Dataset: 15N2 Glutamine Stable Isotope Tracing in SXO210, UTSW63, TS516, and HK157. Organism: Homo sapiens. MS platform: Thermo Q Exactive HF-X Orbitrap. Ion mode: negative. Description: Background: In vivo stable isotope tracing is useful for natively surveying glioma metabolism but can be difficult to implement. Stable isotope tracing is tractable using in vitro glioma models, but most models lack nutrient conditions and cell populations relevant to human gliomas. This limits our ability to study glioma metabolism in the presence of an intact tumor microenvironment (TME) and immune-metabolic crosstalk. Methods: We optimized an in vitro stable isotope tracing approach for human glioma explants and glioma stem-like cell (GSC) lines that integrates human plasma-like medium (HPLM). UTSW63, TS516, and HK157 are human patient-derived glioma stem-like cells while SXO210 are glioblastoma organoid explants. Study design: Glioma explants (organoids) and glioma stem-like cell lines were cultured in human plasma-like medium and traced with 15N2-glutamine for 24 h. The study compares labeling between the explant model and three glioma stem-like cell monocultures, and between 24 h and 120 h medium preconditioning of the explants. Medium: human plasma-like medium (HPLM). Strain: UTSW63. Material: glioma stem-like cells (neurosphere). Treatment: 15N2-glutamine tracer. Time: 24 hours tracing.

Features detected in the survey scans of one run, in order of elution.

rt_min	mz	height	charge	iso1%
8.03	96.977	8.5e4	-	-
8.03	254.961	7.3e4	-	-
8.03	236.918	6.6e4	-	-
8.03	155.947	6.6e4	-	-
8.03	234.921	6.2e4	-	-
8.03	287.911	5.1e4	-	-
8.03	119.011	5.1e4	-	-
8.03	169.057	5.0e4	-	-
8.03	196.983	4.8e4	-	-
8.03	156.028	4.7e4	-	-
8.03	141.048	4.6e4	-	-
8.03	147.030	4.5e4	-	-
8.03	268.901	4.4e4	-	-
8.03	214.975	3.9e4	-	-
8.03	237.091	3.9e4	-	-
8.03	339.927	3.5e4	-	-
8.03	135.031	3.3e4	-	-
8.05	128.010	3.1e5	-	-
8.05	313.931	6.5e4	-	-
8.05	156.944	6.0e4	-	-
8.05	94.998	5.2e4	-	-
8.05	280.957	3.9e4	-	-
8.05	418.901	3.9e4	-	-
8.05	205.052	3.1e4	-	-
8.05	318.921	3.1e4	-	-
8.05	169.020	3.1e4	-	-
8.07	170.012	7.5e4	-	-
8.07	197.958	4.6e4	-	-
8.07	220.032	4.5e4	-	-
8.07	180.944	4.3e4	-	-
8.07	272.007	4.0e4	-	-
8.07	167.023	3.9e4	-	-
8.07	181.071	3.8e4	-	-
8.07	137.003	3.7e4	-	-
8.07	139.975	3.5e4	-	-
8.07	138.988	3.2e4	-	-
8.09	283.029	2.5e5	1	13
8.09	204.988	1.4e5	-	-
8.09	282.033	8.1e4	-	-
8.09	158.989	7.1e4	-	-
8.09	337.898	4.6e4	-	-
8.09	118.951	4.2e4	-	-
8.09	286.991	3.9e4	-	-
8.09	280.035	3.6e4	-	-
8.09	204.070	3.4e4	-	-
8.11	182.058	5.3e5	-	-
8.11	122.985	4.1e5	-	-
8.11	361.007	2.6e5	-	-
8.11	178.972	2.3e5	-	-
8.11	218.035	1.6e5	-	-
8.11	367.105	1.5e5	-	-
8.11	296.051	9.9e4	-	-
8.11	305.044	8.7e4	-	-
8.11	360.010	7.9e4	-	-
8.11	342.074	7.2e4	-	-
8.11	664.117	7.1e4	-	-
8.11	95.962	6.7e4	-	-
8.11	152.011	6.7e4	-	-
8.11	362.039	6.2e4	-	-
8.11	444.042	6.2e4	-	-
8.11	177.034	5.3e4	-	-
8.11	105.019	5.0e4	-	-
8.11	148.015	4.9e4	-	-
8.11	299.026	4.9e4	-	-
8.11	156.993	3.5e4	-	-
8.11	351.038	3.4e4	-	-
8.11	223.028	3.3e4	-	-
8.11	95.986	3.2e4	-	-
8.11	112.040	3.1e4	-	-
8.11	110.007	3.0e4	-	-
8.13	244.059	2.5e5	-	-
8.13	254.078	1.7e5	-	-
8.13	210.088	1.0e5	-	-
8.13	160.007	1.0e5	-	-
8.13	386.017	9.9e4	-	-
8.13	533.106	7.8e4	-	-
8.13	511.124	7.0e4	-	-
8.13	140.012	6.8e4	-	-
8.13	260.088	6.1e4	-	-
8.13	489.142	5.5e4	-	-
8.13	246.020	4.6e4	-	-
8.13	185.154	4.6e4	-	-
8.13	346.064	4.2e4	-	-
8.13	366.108	3.2e4	-	-
8.15	203.067	3.7e5	-	-
8.15	307.074	3.6e5	-	-
8.15	288.066	2.4e5	-	-
8.15	284.098	1.8e5	-	-
8.15	228.099	1.3e5	-	-
8.15	278.000	1.1e5	-	-
8.15	138.982	1.1e5	-	-
8.15	143.046	1.0e5	-	-
8.15	95.976	9.7e4	-	-
8.15	76.520	9.2e4	-	-
8.15	549.080	8.9e4	-	-
8.15	213.018	7.1e4	-	-
8.15	72.009	6.9e4	-	-
8.15	388.013	6.8e4	-	-
8.15	346.055	6.2e4	-	-
8.15	381.988	5.7e4	-	-
8.15	76.521	5.7e4	-	-
8.15	99.009	5.2e4	-	-
8.15	208.000	5.1e4	-	-
8.15	410.061	4.9e4	-	-
8.15	239.059	4.3e4	-	-
8.15	673.097	4.0e4	-	-
8.15	116.025	3.9e4	-	-
8.15	403.988	3.8e4	-	-
8.15	324.083	3.7e4	-	-
8.17	366.014	2.7e5	-	-
8.17	245.078	2.5e5	-	-
8.17	350.040	2.4e5	-	-
8.17	410.050	9.7e4	-	-
8.17	141.020	9.0e4	-	-
8.17	186.038	7.8e4	-	-
8.17	236.030	6.8e4	-	-
8.17	635.142	6.8e4	-	-
8.17	114.936	6.7e4	-	-
8.17	657.124	5.0e4	-	-
8.17	211.964	4.0e4	-	-
8.17	527.098	3.9e4	-	-
8.17	74.033	3.7e4	-	-
8.17	348.038	3.7e4	-	-
8.19	174.088	4.8e5	-	-
8.19	401.991	1.1e5	-	-
8.19	432.043	5.4e4	-	-
8.19	168.985	5.2e4	-	-
8.19	695.080	4.6e4	-	-
8.21	131.082	3.3e5	-	-
8.21	305.979	1.0e5	-	-
8.21	195.051	9.7e4	-	-
8.21	351.093	8.4e4	-	-
8.21	116.928	8.4e4	-	-
8.21	119.037	6.9e4	-	-
8.21	383.083	5.1e4	-	-
8.21	367.067	5.0e4	-	-
8.21	160.949	5.0e4	-	-
8.23	128.037	1.9e5	-	-
8.23	535.049	1.9e5	-	-
8.23	519.075	1.6e5	-	-
8.23	224.854	1.4e5	-	-
8.23	513.067	1.2e5	-	-
8.23	206.001	9.0e4	-	-
8.23	119.059	5.5e4	-	-
8.23	397.988	4.9e4	-	-
8.23	401.959	4.5e4	-	-
8.23	343.123	4.3e4	-	-
8.24	497.093	1.7e5	-	-
8.24	225.986	1.4e5	-	-
8.24	152.002	8.7e4	-	-
8.24	244.023	8.4e4	-	-
8.24	240.062	7.5e4	-	-
8.24	406.966	7.4e4	-	-
8.24	329.112	6.3e4	-	-
8.24	187.061	5.4e4	-	-
8.24	249.023	5.2e4	-	-
8.24	268.003	5.1e4	-	-
8.24	120.035	3.3e4	-	-
8.26	184.001	5.5e5	-	-
8.26	146.055	3.2e5	-	-
8.26	369.010	2.9e5	-	-
8.26	204.004	2.8e5	-	-
8.26	250.019	2.7e5	-	-
8.26	228.049	2.7e5	-	-
8.26	544.054	1.8e5	-	-
8.26	129.019	1.5e5	-	-
8.26	327.997	1.2e5	-	-
8.26	528.079	1.2e5	-	-
8.26	281.978	1.2e5	-	-
8.26	560.027	1.1e5	-	-
8.26	157.050	6.7e4	-	-
8.26	488.162	6.6e4	-	-
8.26	361.979	6.3e4	-	-
8.26	172.042	5.9e4	-	-
8.26	534.987	5.5e4	-	-
8.26	228.036	5.4e4	-	-
8.26	197.010	3.9e4	-	-
8.26	257.934	3.7e4	-	-
8.26	246.997	3.4e4	-	-
8.28	390.992	5.0e5	1	13
8.28	231.023	2.3e5	-	-
8.28	146.036	2.3e5	-	-
8.28	146.051	1.9e5	-	-
8.28	320.011	1.7e5	-	-
8.28	224.852	1.7e5	-	-
8.28	100.040	1.6e5	-	-
8.28	214.008	1.2e5	-	-
8.28	582.009	1.2e5	-	-
8.28	566.035	9.0e4	-	-
8.28	219.978	8.0e4	-	-
8.28	299.965	7.0e4	-	-
8.28	243.957	7.0e4	-	-
8.28	261.036	5.8e4	-	-
8.28	114.056	4.4e4	-	-
8.28	326.109	4.4e4	-	-
8.28	432.977	4.3e4	-	-
8.28	297.153	4.1e4	-	-
8.28	110.024	3.5e4	-	-
8.30	250.031	4.7e5	-	-
8.30	266.004	4.3e5	1	12
